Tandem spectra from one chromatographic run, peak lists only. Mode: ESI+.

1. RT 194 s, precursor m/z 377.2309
peakList <- data.frame(masses = c(377.231, 375.189, 181.120, 331.229, 199.210, 152.954, 194.991, 341.200, 233.135, 182.105, 157.014, 198.009, 128.988, 139.081),
  heights = c(100.00, 17.97, 10.94, 9.05, 8.65, 8.25, 7.57, 7.57, 7.30, 7.16, 7.03, 7.03, 6.89, 6.76))

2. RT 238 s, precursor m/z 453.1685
peakList <- data.frame(masses = c(453.168, 373.154, 251.157, 224.965, 451.229, 341.132, 288.154, 165.086, 249.127, 345.091, 351.170, 243.182, 435.181, 327.112),
  heights = c(100.00, 9.75, 7.28, 6.89, 6.89, 6.50, 6.37, 6.24, 6.11, 5.85, 5.85, 5.59, 5.59, 5.46))

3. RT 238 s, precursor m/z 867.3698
peakList <- data.frame(masses = c(453.167, 454.170, 437.193, 455.153, 668.405, 329.709, 457.217, 207.775, 404.180, 490.850, 806.595, 319.109, 361.172, 300.828),
  heights = c(100.00, 44.56, 21.40, 9.59, 5.73, 5.62, 5.62, 5.26, 5.15, 5.15, 5.03, 4.91, 4.79, 4.68))

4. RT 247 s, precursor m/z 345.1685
peakList <- data.frame(masses = c(345.166, 221.109, 150.102, 190.133, 321.653, 68.880, 168.079, 205.084, 287.351, 208.998, 288.195, 122.006, 269.121, 343.222),
  heights = c(100.00, 12.89, 9.45, 7.88, 7.88, 7.59, 7.59, 7.45, 7.02, 6.73, 6.73, 6.59, 6.59, 6.59))

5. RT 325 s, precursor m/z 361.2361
peakList <- data.frame(masses = c(361.234, 359.218, 145.096, 159.121, 138.071, 80.947, 301.201, 192.103, 187.082, 151.111, 194.097, 117.075, 247.011, 257.189),
  heights = c(100.00, 13.18, 9.09, 8.99, 6.40, 5.69, 5.49, 5.40, 5.29, 5.19, 5.00, 4.90, 4.90, 4.90))

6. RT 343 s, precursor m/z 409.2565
peakList <- data.frame(masses = c(409.256, 280.162, 279.156, 319.145, 281.171, 407.229, 123.043, 380.099, 166.083, 193.122, 219.096, 237.165, 241.036, 309.184),
  heights = c(100.00, 19.57, 16.78, 12.12, 10.51, 9.78, 8.61, 8.61, 8.32, 8.17, 8.03, 8.03, 7.74, 7.74))

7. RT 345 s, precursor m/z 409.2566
peakList <- data.frame(masses = c(409.257, 279.159, 406.267, 281.172, 280.162, 123.043, 125.944, 292.938, 318.023, 339.224, 407.206, 187.075, 269.840, 229.917),
  heights = c(100.00, 13.29, 11.98, 11.40, 11.24, 6.07, 4.59, 4.59, 4.35, 4.35, 4.35, 4.27, 4.27, 4.18))

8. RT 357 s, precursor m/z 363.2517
peakList <- data.frame(masses = c(363.247, 361.234, 245.203, 233.125, 247.024, 148.037, 143.093, 207.104, 131.083, 149.100, 236.175, 164.889, 177.225, 180.018),
  heights = c(100.00, 65.23, 8.33, 8.07, 8.07, 7.69, 7.43, 7.43, 7.31, 6.92, 6.67, 6.54, 6.41, 6.28))

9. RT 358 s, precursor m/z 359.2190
peakList <- data.frame(masses = c(359.216, 357.247, 299.090, 177.056, 103.900, 304.737, 117.065, 357.200, 159.109, 341.205, 195.079, 279.144, 326.159, 208.033),
  heights = c(100.00, 51.95, 45.68, 41.72, 40.16, 36.23, 35.42, 35.42, 34.64, 34.64, 33.86, 33.86, 33.86, 33.08))

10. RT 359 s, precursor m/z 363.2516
peakList <- data.frame(masses = c(363.249, 361.232, 135.084, 141.175, 286.309, 162.130, 117.060, 361.697, 226.941, 219.092, 193.116, 203.110, 255.179, 140.137),
  heights = c(100.00, 26.56, 4.65, 4.34, 4.18, 4.03, 3.95, 3.95, 3.80, 3.56, 3.49, 3.49, 3.49, 3.41))

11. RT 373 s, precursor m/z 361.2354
peakList <- data.frame(masses = c(361.233, 219.086, 345.243, 325.214, 50.898, 91.054, 117.073, 288.993, 158.970, 207.124, 131.083, 263.118, 120.833, 315.196),
  heights = c(100.00, 4.93, 4.93, 4.67, 4.58, 4.58, 4.49, 4.41, 4.23, 4.14, 4.05, 4.05, 3.96, 3.96))

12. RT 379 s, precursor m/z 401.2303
peakList <- data.frame(masses = c(299.163, 301.141, 313.178, 399.268, 217.124, 399.226, 300.167, 314.188, 169.125, 174.999, 304.221, 353.234, 235.073, 193.086),
  heights = c(100.00, 76.76, 45.75, 28.08, 16.47, 15.60, 13.34, 13.34, 9.19, 9.19, 9.19, 9.19, 9.01, 8.67))

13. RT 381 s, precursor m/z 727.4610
peakList <- data.frame(masses = c(727.456, 377.225, 499.157, 275.160, 275.192, 375.247, 376.263, 228.965, 716.343, 351.156, 449.197, 363.271, 254.941, 118.961),
  heights = c(100.00, 15.88, 11.76, 11.55, 11.55, 11.55, 10.72, 10.52, 10.52, 10.31, 10.31, 10.10, 9.90, 9.48))

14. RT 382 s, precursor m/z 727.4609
peakList <- data.frame(masses = c(727.460, 378.233, 343.220, 275.159, 375.242, 362.232, 289.184, 488.213, 489.110, 635.791, 369.232, 417.130, 190.089, 215.038),
  heights = c(100.00, 11.36, 9.55, 9.19, 8.22, 6.53, 6.29, 6.17, 5.80, 5.80, 5.68, 5.68, 5.56, 5.44))

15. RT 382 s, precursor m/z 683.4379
peakList <- data.frame(masses = c(683.439, 403.246, 377.206, 387.252, 385.238, 409.237, 253.135, 549.435, 405.277, 471.200, 226.125, 176.117, 195.099, 203.068),
  heights = c(100.00, 23.65, 18.81, 14.53, 14.34, 13.78, 11.36, 11.18, 10.80, 10.24, 9.87, 9.69, 9.50, 9.50))

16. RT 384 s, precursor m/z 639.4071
peakList <- data.frame(masses = c(639.408, 361.232, 359.209, 424.893, 333.137, 529.288, 316.163, 345.215, 138.104, 172.978, 296.090, 193.122, 449.197, 248.829),
  heights = c(100.00, 14.48, 9.45, 8.57, 7.83, 7.68, 7.09, 7.09, 6.65, 6.65, 6.65, 6.50, 6.50, 6.35))

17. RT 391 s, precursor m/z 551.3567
peakList <- data.frame(masses = c(551.355, 111.039, 457.229, 227.155, 95.047, 472.755, 331.152, 394.902, 364.424, 315.189, 157.072, 404.227, 271.150, 303.151),
  heights = c(100.00, 6.23, 4.97, 4.63, 4.55, 4.46, 4.38, 4.38, 4.21, 4.04, 3.96, 3.96, 3.88, 3.88))

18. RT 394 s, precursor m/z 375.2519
peakList <- data.frame(masses = c(375.247, 329.240, 360.224, 275.157, 289.177, 331.192, 290.819, 133.029, 253.135, 292.157, 237.143, 173.135, 275.099, 223.055),
  heights = c(100.00, 40.70, 25.27, 24.90, 21.56, 17.10, 11.90, 10.03, 10.03, 10.03, 9.67, 9.48, 9.48, 9.30))

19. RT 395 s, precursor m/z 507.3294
peakList <- data.frame(masses = c(507.329, 381.180, 155.068, 227.104, 220.119, 235.128, 139.076, 307.129, 436.007, 173.043, 289.155, 300.110, 226.951, 439.250),
  heights = c(100.00, 10.39, 9.95, 8.34, 8.20, 7.76, 7.61, 7.61, 7.46, 7.17, 7.17, 7.17, 6.88, 6.88))

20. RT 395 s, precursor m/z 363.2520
peakList <- data.frame(masses = c(363.249, 361.234, 293.206, 294.216, 318.225, 347.226, 172.120, 133.103, 135.083, 185.876, 270.916, 247.205, 318.804, 324.174),
  heights = c(100.00, 28.52, 17.77, 11.13, 8.83, 7.93, 7.29, 7.16, 6.90, 6.77, 6.65, 6.40, 6.40, 6.01))

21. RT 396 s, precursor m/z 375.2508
peakList <- data.frame(masses = c(375.248, 373.233, 275.161, 329.246, 360.227, 194.128, 202.130, 181.120, 179.100, 157.104, 189.091, 195.071, 193.086, 293.206),
  heights = c(100.00, 24.44, 23.88, 13.96, 12.43, 10.47, 8.24, 7.96, 7.82, 7.68, 7.68, 7.68, 7.54, 7.54))

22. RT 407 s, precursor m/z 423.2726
peakList <- data.frame(masses = c(423.273, 279.153, 307.186, 280.169, 281.170, 123.040, 223.125, 279.188, 421.235, 282.162, 309.205, 236.176, 310.224, 237.156),
  heights = c(100.00, 23.78, 23.62, 22.05, 16.69, 14.65, 13.39, 13.39, 11.65, 11.50, 11.50, 9.13, 9.13, 8.50))

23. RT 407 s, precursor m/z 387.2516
peakList <- data.frame(masses = c(387.250, 385.229, 349.978, 343.235, 384.207, 222.159, 158.971, 229.052, 120.079, 262.125, 313.126, 324.114, 203.145, 384.968),
  heights = c(100.00, 11.59, 10.38, 10.03, 9.52, 8.83, 8.65, 8.65, 8.31, 7.96, 7.96, 7.96, 7.61, 7.61))

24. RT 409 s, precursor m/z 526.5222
peakList <- data.frame(masses = c(270.314, 271.317, 279.194, 290.191, 514.208, 348.192, 181.093, 272.317, 293.073, 464.176, 289.233, 391.252, 267.777, 158.151),
  heights = c(100.00, 17.71, 11.85, 8.04, 7.90, 7.50, 7.09, 7.09, 7.09, 7.09, 6.68, 6.68, 6.27, 5.99))

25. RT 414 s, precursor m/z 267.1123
peakList <- data.frame(masses = c(267.112, 178.080, 149.090, 223.127, 109.112, 258.935, 205.118, 159.114, 111.027, 201.119, 251.195, 169.200, 203.009, 233.145),
  heights = c(100.00, 72.61, 69.87, 67.14, 64.40, 60.25, 58.89, 57.52, 56.15, 56.15, 52.05, 47.95, 47.95, 36.99))

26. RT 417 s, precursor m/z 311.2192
peakList <- data.frame(masses = c(195.100, 309.203, 311.217, 165.128, 124.047, 187.156, 261.864, 161.071, 180.119, 279.188, 141.046, 71.039, 309.253, 254.134),
  heights = c(100.00, 50.20, 38.60, 16.35, 14.06, 11.41, 9.89, 9.70, 9.70, 9.31, 9.12, 8.94, 8.94, 8.37))

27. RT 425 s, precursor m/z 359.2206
peakList <- data.frame(masses = c(359.218, 241.187, 238.146, 97.009, 357.198, 120.097, 144.104, 201.139, 279.192, 177.125, 131.090, 320.686, 211.133, 227.041),
  heights = c(100.00, 3.13, 2.94, 2.90, 2.90, 2.76, 2.66, 2.66, 2.66, 2.52, 2.47, 2.42, 2.33, 2.33))

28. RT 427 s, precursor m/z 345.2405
peakList <- data.frame(masses = c(345.238, 165.125, 283.236, 155.056, 104.056, 119.085, 169.102, 153.077, 279.186, 159.122, 259.129, 139.074, 299.206, 310.676),
  heights = c(100.00, 10.89, 10.36, 10.00, 9.82, 9.28, 9.28, 8.75, 8.57, 8.39, 8.39, 7.86, 7.86, 7.86))

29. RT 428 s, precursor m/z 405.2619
peakList <- data.frame(masses = c(405.261, 281.133, 387.254, 403.232, 289.170, 389.202, 275.162, 390.204, 307.189, 290.185, 388.260, 193.211, 359.253, 261.146),
  heights = c(100.00, 33.64, 17.79, 16.03, 13.46, 12.34, 11.06, 10.58, 10.10, 9.78, 9.45, 8.33, 8.33, 8.01))

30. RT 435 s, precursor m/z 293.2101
peakList <- data.frame(masses = c(293.208, 249.194, 181.086, 273.221, 136.993, 209.100, 233.123, 131.088, 122.101, 189.103, 231.163, 138.973, 277.153, 53.962),
  heights = c(100.00, 10.75, 10.57, 10.00, 9.81, 9.81, 9.25, 9.06, 8.87, 8.87, 8.87, 8.49, 8.49, 8.30))

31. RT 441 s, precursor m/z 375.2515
peakList <- data.frame(masses = c(375.249, 373.228, 107.087, 163.075, 249.103, 343.235, 129.057, 331.172, 161.142, 328.681, 258.126, 313.182, 188.143, 222.979),
  heights = c(100.00, 26.00, 11.77, 10.55, 9.67, 9.67, 9.14, 8.97, 8.44, 8.44, 8.26, 8.26, 8.09, 8.09))

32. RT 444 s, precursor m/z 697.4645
peakList <- data.frame(masses = c(361.236, 315.193, 362.241, 343.226, 316.196, 234.158, 363.242, 275.162, 360.227, 359.216, 235.133, 235.161, 344.232, 285.181),
  heights = c(100.00, 39.43, 16.72, 9.48, 8.61, 7.46, 4.89, 4.43, 4.43, 4.32, 4.08, 3.88, 3.82, 3.77))

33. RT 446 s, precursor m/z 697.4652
peakList <- data.frame(masses = c(361.234, 275.163, 315.191, 362.238, 359.218, 343.228, 316.195, 276.167, 273.140, 360.230, 261.162, 289.176, 332.192, 357.197),
  heights = c(100.00, 45.29, 29.69, 25.10, 16.16, 12.82, 12.34, 10.46, 9.34, 7.73, 7.53, 6.90, 6.90, 6.83))

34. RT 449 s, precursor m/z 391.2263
peakList <- data.frame(masses = c(391.226, 389.256, 343.227, 389.229, 293.206, 375.249, 376.255, 149.025, 151.118, 159.126, 283.157, 303.245, 373.248, 161.106),
  heights = c(100.00, 20.00, 18.79, 16.06, 15.91, 11.97, 10.46, 10.15, 10.00, 9.09, 8.79, 8.64, 8.64, 8.48))

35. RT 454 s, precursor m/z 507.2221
peakList <- data.frame(masses = c(507.221, 353.119, 375.229, 340.217, 504.811, 191.020, 319.138, 442.113, 109.956, 233.145, 354.150, 173.085, 213.075, 375.260),
  heights = c(100.00, 12.63, 12.63, 10.47, 10.47, 10.29, 10.29, 10.29, 10.11, 9.93, 9.93, 9.03, 9.03, 9.03))

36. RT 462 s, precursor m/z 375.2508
peakList <- data.frame(masses = c(375.252, 189.091, 116.109, 333.326, 193.092, 247.112, 168.053, 207.104, 124.126, 149.095, 346.243, 135.113, 331.755, 76.978),
  heights = c(100.00, 10.72, 5.31, 4.96, 4.87, 4.87, 4.78, 4.69, 4.61, 4.61, 4.61, 4.43, 4.43, 4.25))

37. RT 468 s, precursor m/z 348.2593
peakList <- data.frame(masses = c(348.257, 87.000, 261.716, 151.082, 177.128, 170.105, 125.061, 143.083, 281.200, 330.147, 199.144, 287.208, 147.082, 270.004),
  heights = c(100.00, 42.86, 35.41, 34.78, 34.78, 32.29, 31.69, 31.69, 31.69, 31.05, 30.44, 30.44, 29.81, 29.81))

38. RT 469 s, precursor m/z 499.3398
peakList <- data.frame(masses = c(499.339, 217.119, 231.136, 232.137, 497.324, 130.981, 275.176, 377.256, 92.094, 218.116, 302.186, 407.042, 497.043, 296.176),
  heights = c(100.00, 24.56, 22.80, 12.63, 12.28, 9.83, 9.83, 9.65, 9.30, 9.12, 8.77, 8.77, 8.42, 8.07))

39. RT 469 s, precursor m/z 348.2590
peakList <- data.frame(masses = c(348.258, 282.189, 301.215, 159.115, 156.151, 184.122, 254.208, 279.099, 279.198, 346.351, 151.126, 161.099, 104.058, 155.083),
  heights = c(100.00, 24.59, 19.68, 19.34, 18.03, 17.71, 17.71, 17.71, 17.71, 17.71, 16.40, 16.40, 16.07, 15.74))

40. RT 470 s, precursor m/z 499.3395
peakList <- data.frame(masses = c(499.340, 231.136, 217.120, 242.037, 497.316, 232.135, 497.037, 279.125, 218.131, 105.072, 215.111, 191.144, 230.023, 257.157),
  heights = c(100.00, 27.20, 14.79, 13.49, 10.98, 7.87, 7.16, 6.92, 6.68, 6.45, 6.32, 6.09, 5.97, 5.85))

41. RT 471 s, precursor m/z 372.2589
peakList <- data.frame(masses = c(372.257, 370.248, 329.205, 161.099, 370.041, 325.205, 154.078, 355.255, 162.088, 107.087, 160.085, 95.084, 255.141, 247.052),
  heights = c(100.00, 54.13, 42.27, 39.19, 32.47, 31.46, 27.83, 27.83, 27.33, 26.80, 26.80, 25.77, 25.77, 25.26))

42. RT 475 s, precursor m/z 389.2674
peakList <- data.frame(masses = c(389.267, 371.257, 372.259, 387.255, 299.161, 180.114, 321.244, 346.250, 374.254, 369.248, 345.242, 219.134, 276.170, 294.175),
  heights = c(100.00, 24.33, 7.46, 5.91, 4.57, 4.40, 4.08, 3.65, 3.65, 3.60, 3.49, 3.27, 3.17, 3.17))

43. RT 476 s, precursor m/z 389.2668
peakList <- data.frame(masses = c(389.268, 371.256, 293.206, 299.158, 387.250, 177.091, 346.251, 374.245, 313.172, 345.237, 203.097, 235.107, 299.215, 386.395),
  heights = c(100.00, 27.83, 11.90, 11.60, 10.82, 9.44, 8.65, 7.08, 6.88, 6.39, 6.10, 5.21, 5.21, 5.21))

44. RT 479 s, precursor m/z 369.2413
peakList <- data.frame(masses = c(369.240, 327.230, 309.219, 328.231, 367.224, 139.149, 349.274, 366.205, 121.107, 307.932, 111.059, 125.132, 173.103, 239.014),
  heights = c(100.00, 27.93, 19.74, 15.71, 12.73, 7.92, 7.79, 7.66, 7.01, 7.01, 6.62, 6.62, 6.62, 6.49))

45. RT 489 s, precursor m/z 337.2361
peakList <- data.frame(masses = c(337.235, 195.101, 277.215, 335.228, 109.065, 152.074, 199.137, 214.111, 145.988, 159.027, 193.160, 171.096, 202.131, 204.896),
  heights = c(100.00, 19.95, 15.44, 10.93, 7.24, 7.10, 7.10, 7.10, 6.97, 6.83, 6.70, 6.56, 6.56, 6.56))

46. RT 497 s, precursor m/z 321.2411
peakList <- data.frame(masses = c(321.240, 277.213, 319.218, 179.145, 213.168, 308.166, 53.953, 62.917, 218.022, 187.151, 149.126, 279.168, 161.126, 83.989),
  heights = c(100.00, 17.29, 11.67, 11.53, 9.80, 9.08, 8.22, 8.22, 7.92, 7.78, 7.64, 7.64, 7.50, 7.35))

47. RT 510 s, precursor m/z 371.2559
peakList <- data.frame(masses = c(371.254, 369.237, 327.220, 239.152, 332.077, 195.959, 368.425, 141.093, 362.812, 201.082, 282.995, 352.708, 177.114, 201.130),
  heights = c(100.00, 19.59, 10.44, 7.48, 6.45, 6.19, 6.19, 6.06, 6.06, 5.93, 5.93, 5.93, 5.54, 5.54))

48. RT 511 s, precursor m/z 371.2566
peakList <- data.frame(masses = c(371.253, 369.237, 176.109, 255.013, 142.940, 355.271, 292.688, 348.898, 151.110, 330.127, 117.090, 299.148, 301.216, 323.221),
  heights = c(100.00, 17.83, 6.01, 5.51, 5.11, 5.01, 4.91, 4.91, 4.81, 4.71, 4.61, 4.61, 4.51, 4.51))

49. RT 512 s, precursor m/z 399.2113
peakList <- data.frame(masses = c(399.210, 321.239, 379.364, 334.255, 354.163, 161.983, 251.791, 243.080, 286.302, 368.176, 251.258, 338.116, 286.864, 396.794),
  heights = c(100.00, 3.10, 2.09, 1.98, 1.98, 1.86, 1.86, 1.83, 1.83, 1.79, 1.75, 1.75, 1.68, 1.68))

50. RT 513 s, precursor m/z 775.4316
peakList <- data.frame(masses = c(399.210, 400.212, 401.210, 402.215),
  heights = c(100.00, 27.39, 10.28, 3.81))

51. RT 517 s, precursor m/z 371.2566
peakList <- data.frame(masses = c(371.255, 369.276, 369.189, 353.251, 301.143, 359.975, 157.115, 287.277, 351.029, 313.186, 195.131, 225.150, 133.117, 309.089),
  heights = c(100.00, 55.03, 11.14, 9.22, 8.39, 7.43, 7.29, 6.88, 6.60, 6.46, 6.33, 6.19, 5.91, 5.91))

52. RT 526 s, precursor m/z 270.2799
peakList <- data.frame(masses = c(270.280, 230.220, 113.132, 117.043, 133.105, 249.196, 202.142, 147.113, 237.192, 201.181, 258.858, 193.116, 153.853, 213.098),
  heights = c(100.00, 13.57, 12.93, 11.85, 11.64, 10.99, 10.78, 10.35, 10.13, 9.05, 8.84, 8.40, 8.19, 7.97))

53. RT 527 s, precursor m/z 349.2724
peakList <- data.frame(masses = c(349.271, 347.255, 285.211, 171.119, 174.116, 283.039, 347.199, 129.080, 301.214, 131.081, 133.135, 147.112, 181.104, 120.079),
  heights = c(100.00, 19.53, 8.36, 5.54, 5.35, 5.16, 5.07, 4.98, 4.88, 4.60, 4.60, 4.41, 4.32, 4.23))

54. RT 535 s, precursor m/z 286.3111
peakList <- data.frame(masses = c(286.311, 284.293, 199.145, 187.137, 124.965, 284.257, 190.178, 161.096, 242.258, 117.069, 123.119, 244.095, 102.086, 127.145),
  heights = c(100.00, 65.97, 7.34, 5.85, 5.74, 5.64, 5.53, 5.21, 5.21, 5.00, 5.00, 4.90, 4.79, 4.68))

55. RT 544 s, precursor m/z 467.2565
peakList <- data.frame(masses = c(467.257, 242.284, 195.100, 465.250, 243.282, 426.130, 147.121, 464.061, 312.142, 370.415, 431.404, 203.100, 465.196, 133.099),
  heights = c(100.00, 10.71, 10.16, 10.16, 9.44, 9.44, 9.08, 9.08, 8.89, 8.89, 8.89, 8.35, 8.35, 8.17))

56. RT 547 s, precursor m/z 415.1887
peakList <- data.frame(masses = c(415.187, 293.210, 172.116, 413.148, 353.244, 127.115, 281.220, 220.125, 337.189, 214.044, 279.977, 259.240, 345.177, 209.840),
  heights = c(100.00, 12.78, 11.75, 10.42, 9.55, 8.66, 8.51, 7.78, 7.78, 7.64, 7.49, 7.20, 6.76, 6.61))

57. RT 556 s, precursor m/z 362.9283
peakList <- data.frame(masses = c(226.952, 293.218, 361.263, 360.239, 361.213, 237.275, 229.037, 325.276, 223.243, 228.149, 228.197, 158.965, 163.078, 209.837),
  heights = c(100.00, 58.46, 53.55, 40.98, 38.80, 29.51, 27.33, 27.33, 26.77, 26.77, 24.04, 23.50, 22.95, 22.95))

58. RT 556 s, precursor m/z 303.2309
peakList <- data.frame(masses = c(303.230, 133.099, 129.068, 149.099, 164.101, 203.145, 290.212, 176.109, 241.196, 117.984, 131.088, 165.002, 149.118, 239.097),
  heights = c(100.00, 10.23, 10.08, 6.57, 5.42, 4.50, 4.50, 4.43, 4.20, 4.12, 4.12, 4.12, 4.05, 3.97))

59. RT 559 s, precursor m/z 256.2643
peakList <- data.frame(masses = c(256.263, 173.129, 171.984, 209.188, 109.095, 121.117, 165.163, 135.113, 195.077, 239.262, 105.073, 174.134, 143.090, 187.112),
  heights = c(100.00, 9.90, 8.91, 8.75, 8.25, 7.92, 7.92, 7.76, 7.76, 7.76, 7.59, 7.59, 7.10, 6.93))

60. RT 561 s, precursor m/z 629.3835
peakList <- data.frame(masses = c(629.381, 613.330, 259.123, 443.235, 133.069, 193.128, 601.369, 543.688, 496.830, 211.099, 261.191, 340.276, 409.305, 135.112),
  heights = c(100.00, 1.66, 1.34, 1.18, 1.13, 1.13, 1.13, 1.11, 1.09, 1.07, 1.03, 1.01, 1.01, 0.99))

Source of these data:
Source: Cyanobacteria
MS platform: maXis
Study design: A collection of cyanobacterial samples (plate 31) analysed by LC-MS/MS on a maXis instrument for GNPS molecular networking. Runs are fractions or extracts of different cyanobacterial strains, with no designed comparison between conditions.
Method: maXis instrument
Study: Cyanobacterial collection Plate31
